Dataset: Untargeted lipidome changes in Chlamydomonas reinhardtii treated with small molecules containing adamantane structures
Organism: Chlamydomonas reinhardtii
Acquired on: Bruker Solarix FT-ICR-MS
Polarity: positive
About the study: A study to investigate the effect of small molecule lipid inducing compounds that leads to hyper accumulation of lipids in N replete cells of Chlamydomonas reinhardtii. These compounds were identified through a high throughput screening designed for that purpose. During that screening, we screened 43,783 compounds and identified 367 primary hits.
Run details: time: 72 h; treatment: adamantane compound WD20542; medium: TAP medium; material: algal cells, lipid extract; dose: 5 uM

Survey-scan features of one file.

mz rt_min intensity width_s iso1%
804.616 37.30 2.0e6 8 -
646.076 37.31 1.8e6 3 -
646.171 37.35 2.5e6 3 -
645.701 37.35 2.0e6 4 -
646.144 37.38 2.6e6 5 -
739.549 37.39 1.9e6 3 -
1944.868 37.41 2.8e6 7 -
1932.319 37.42 5.1e6 49 -
645.730 37.45 1.8e6 5 -
646.235 37.51 2.1e6 4 -
1940.687 37.53 4.7e6 46 -
646.159 37.68 3.0e6 7 -
1944.902 37.72 3.0e6 49 -
646.634 37.79 2.2e6 2 -
645.730 37.91 2.3e6 6 -
646.662 37.91 2.1e6 4 -
663.418 37.93 1.7e6 35 44
1928.142 38.00 4.3e6 3 -
645.833 38.02 2.2e6 6 -
646.240 38.05 2.7e6 5 -
646.222 38.10 1.8e6 5 -
1940.713 38.11 4.5e6 8 -
646.131 38.14 2.4e6 6 -
646.662 38.18 2.0e6 3 -
645.728 38.18 1.9e6 3 -
739.584 38.20 1.9e6 32 -
646.027 38.22 2.5e6 2 -
1932.360 38.24 5.1e6 19 -
646.053 38.24 1.7e6 5 -
1924.063 38.25 2.9e6 17 -
1940.745 38.29 4.6e6 9 -
738.546 38.32 1.9e6 21 -
645.606 38.33 1.7e6 5 -
1944.934 38.34 3.0e6 38 -
646.139 38.41 2.8e6 4 -
738.580 38.47 2.4e6 50 -
1924.053 38.50 2.9e6 26 -
1932.356 38.52 5.1e6 13 -
646.055 38.56 2.8e6 4 -
645.928 38.62 2.0e6 5 -
764.600 38.63 1.9e6 9 -
645.893 38.65 2.5e6 4 -
1940.747 38.66 4.5e6 9 -
764.580 38.68 2.2e6 7 -
645.910 38.69 2.1e6 4 -
1928.199 38.70 4.6e6 34 -
1936.551 38.72 5.4e6 15 -
1924.082 38.74 2.9e6 9 -
1932.379 38.75 5.1e6 9 -
1924.061 38.83 2.9e6 13 -
738.569 38.91 1.8e6 11 -
1932.359 38.94 5.0e6 13 -
1928.202 38.94 4.2e6 13 -
1944.948 38.99 3.0e6 23 -
646.270 39.03 1.7e6 6 -
646.350 39.09 2.2e6 4 -
764.598 39.16 1.7e6 7 -
1932.384 39.20 4.9e6 11 -
646.328 39.22 2.0e6 4 -
645.444 39.23 2.1e6 5 -
764.550 39.23 1.8e6 4 -
645.950 39.26 1.8e6 4 -
663.418 39.37 1.7e6 139 48
645.931 39.40 2.7e6 9 -
646.406 39.41 1.9e6 5 -
1932.425 39.47 4.9e6 23 -
1924.118 39.49 3.0e6 8 -
1928.255 39.50 4.3e6 39 -
645.949 39.50 2.5e6 3 -
646.418 39.50 1.9e6 3 -
1940.796 39.57 4.7e6 26 -
646.363 39.58 1.7e6 9 -
645.959 39.60 2.2e6 3 -
645.848 39.64 2.7e6 3 -
1924.134 39.66 2.9e6 16 -
1936.605 39.71 5.5e6 17 -
1945.011 39.85 2.9e6 13 -
645.821 39.91 1.9e6 6 -
646.129 39.98 3.1e6 5 -
646.101 40.03 2.2e6 5 -
646.567 40.03 1.7e6 5 -
646.149 40.06 2.3e6 5 -
646.617 40.06 1.8e6 3 -
645.682 40.06 1.7e6 7 -
1936.588 40.11 5.5e6 36 -
646.132 40.13 1.9e6 3 -
1944.992 40.17 2.8e6 27 -
646.063 40.17 2.8e6 6 -
645.598 40.17 2.1e6 7 -
1932.412 40.28 5.1e6 36 -
1940.781 40.34 4.7e6 36 -
764.770 40.36 1.9e6 5 -
645.490 40.47 1.9e6 5 -
645.956 40.62 2.4e6 11 -
645.486 40.62 2.0e6 5 -
646.422 40.62 1.9e6 11 -
1928.260 40.63 4.4e6 58 -
645.896 40.65 2.3e6 7 -
646.365 40.65 1.9e6 5 -
645.947 40.69 3.0e6 3 -
1945.008 40.73 2.8e6 17 -
1924.120 40.74 3.0e6 58 -
646.046 40.75 2.5e6 3 -
1936.604 40.76 5.6e6 21 -
1932.429 40.76 5.0e6 21 -
1945.041 40.84 2.8e6 16 -
1932.460 40.85 5.1e6 16 -
646.048 40.93 2.0e6 3 -
1924.161 40.94 3.0e6 22 -
1936.634 40.96 5.4e6 16 -
1940.830 40.97 4.5e6 19 -
1936.606 41.04 5.6e6 7 -
1932.432 41.04 5.2e6 7 -
1940.800 41.04 4.5e6 7 -
646.012 41.04 2.3e6 5 -
646.477 41.04 1.7e6 3 -
646.054 41.08 2.5e6 4 -
646.519 41.08 2.0e6 5 -
1928.270 41.09 4.4e6 7 -
1940.839 41.14 4.6e6 10 -
1932.469 41.16 5.0e6 8 -
1936.620 41.17 5.6e6 9 -
645.978 41.18 2.1e6 6 -
1940.814 41.20 4.5e6 9 -
1924.146 41.20 3.0e6 9 -
1945.028 41.23 2.8e6 9 -
1936.646 41.24 5.6e6 8 -
646.033 41.25 1.9e6 7 -
1932.457 41.36 5.1e6 9 -
1924.154 41.36 2.8e6 9 -
1936.665 41.55 5.6e6 11 -
1932.489 41.55 5.1e6 11 -
645.944 41.55 2.4e6 5 -
646.409 41.55 1.9e6 3 -
645.478 41.55 1.7e6 3 -
1940.861 41.56 4.6e6 11 -
645.999 41.58 2.4e6 3 -
646.464 41.58 2.0e6 3 -
1945.050 41.65 2.8e6 4 -
645.970 41.66 2.7e6 2 -
645.450 41.69 1.8e6 9 -
1924.167 41.70 2.9e6 27 -
646.423 41.70 2.2e6 9 -
1945.058 41.83 2.8e6 22 -
646.284 41.90 1.7e6 6 -
645.899 41.95 1.9e6 7 -
1936.645 41.96 5.6e6 27 -
1928.309 41.99 4.1e6 27 -
645.851 41.99 2.4e6 5 -
645.386 41.99 1.7e6 5 -
1932.469 42.01 5.1e6 27 -
1945.015 42.06 2.8e6 11 -
646.331 42.09 1.7e6 4 -
1924.132 42.12 2.9e6 10 -
1932.429 42.15 5.0e6 11 -
645.740 42.16 2.4e6 4 -
1940.770 42.20 4.6e6 19 -
1928.240 42.20 4.3e6 19 -
1944.982 42.30 3.0e6 15 -
646.951 42.33 2.0e6 5 -
1932.398 42.36 5.2e6 19 -
1936.575 42.38 5.7e6 19 -
1924.100 42.38 3.0e6 19 -
1944.994 42.44 2.9e6 7 -
1924.064 42.46 3.0e6 7 -
646.081 42.47 2.2e6 8 -
646.568 42.50 2.7e6 9 -
646.106 42.50 2.0e6 3 -
647.039 42.51 2.0e6 5 -
1944.993 42.58 2.9e6 6 -
1932.404 42.59 5.0e6 6 -
1928.245 42.59 4.2e6 6 -
1936.582 42.62 5.5e6 6 -
1924.103 42.63 2.8e6 6 -
1928.222 42.71 4.2e6 8 -
1924.056 42.78 3.0e6 4 -
1944.969 42.84 2.9e6 41 -
1936.559 42.90 5.6e6 39 -
646.558 43.07 2.3e6 6 -
646.615 43.09 2.7e6 6 -
1924.083 43.24 3.0e6 39 -
646.603 43.25 2.1e6 3 -
647.069 43.25 1.8e6 6 -
646.521 43.32 2.2e6 5 -
1932.383 43.34 5.2e6 39 -
1928.223 43.34 4.2e6 39 -
646.516 43.43 2.8e6 3 -
646.985 43.43 2.3e6 4 -
646.050 43.43 2.3e6 4 101
646.978 43.51 2.0e6 5 -
647.113 43.58 2.0e6 4 -
646.624 43.59 2.6e6 5 -
647.092 43.59 2.0e6 5 -
646.156 43.59 1.9e6 5 -
1928.155 43.61 4.3e6 5 -
1944.898 43.62 3.0e6 5 -
1940.689 43.65 4.5e6 5 -
1932.317 43.67 5.0e6 5 -
646.604 43.79 2.6e6 3 -
1936.484 43.80 5.7e6 21 -
